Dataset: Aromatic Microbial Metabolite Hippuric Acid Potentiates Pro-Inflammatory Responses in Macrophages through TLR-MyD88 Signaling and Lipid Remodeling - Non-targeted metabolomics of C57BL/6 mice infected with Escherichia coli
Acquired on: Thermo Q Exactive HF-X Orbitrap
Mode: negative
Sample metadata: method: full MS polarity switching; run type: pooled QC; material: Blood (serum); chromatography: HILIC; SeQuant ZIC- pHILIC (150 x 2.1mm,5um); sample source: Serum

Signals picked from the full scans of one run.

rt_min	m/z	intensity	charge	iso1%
11.12	173.009	2.7e7	1	6
11.12	192.023	9.0e6	-	-
11.12	129.019	7.9e6	1	5
11.14	86.975	8.9e6	-	-
11.16	96.960	6.1e7	-	-
11.17	191.020	2.0e8	-	-
11.17	174.957	1.9e8	1	0
11.17	96.960	1.0e8	1	0
11.17	111.009	1.2e7	1	3
11.17	78.959	4.8e6	-	-
11.19	288.987	6.6e6	1	7
11.21	96.960	1.8e8	1	0
11.21	272.924	2.2e7	1	1
11.25	194.927	9.6e7	1	0
11.29	96.960	1.7e8	-	-
11.29	86.975	7.8e6	-	-
11.36	156.946	3.9e7	-	-
11.47	156.946	4.1e7	-	-
11.49	219.176	4.6e6	-	-
11.55	526.885	6.5e6	1	4
11.74	191.020	5.4e7	-	-
11.74	156.946	3.5e7	-	-
11.89	219.176	4.5e6	-	-
12.06	350.921	3.3e7	1	2
12.06	156.946	3.2e7	-	-
12.07	219.176	4.3e6	-	-
12.28	191.020	1.4e7	-	-
12.30	174.957	1.1e8	-	-
12.30	156.946	3.0e7	-	-
12.30	274.882	1.6e7	-	-
12.36	94.981	7.1e6	-	-
12.45	156.946	2.9e7	-	-
12.56	191.020	1.1e7	-	-
12.68	94.981	6.6e6	-	-
12.85	94.981	6.5e6	-	-
12.86	112.937	4.5e6	-	-
12.96	112.937	1.4e7	-	-
13.02	112.937	1.4e7	-	-
13.09	156.946	2.5e7	-	-
13.09	191.020	7.5e6	-	-
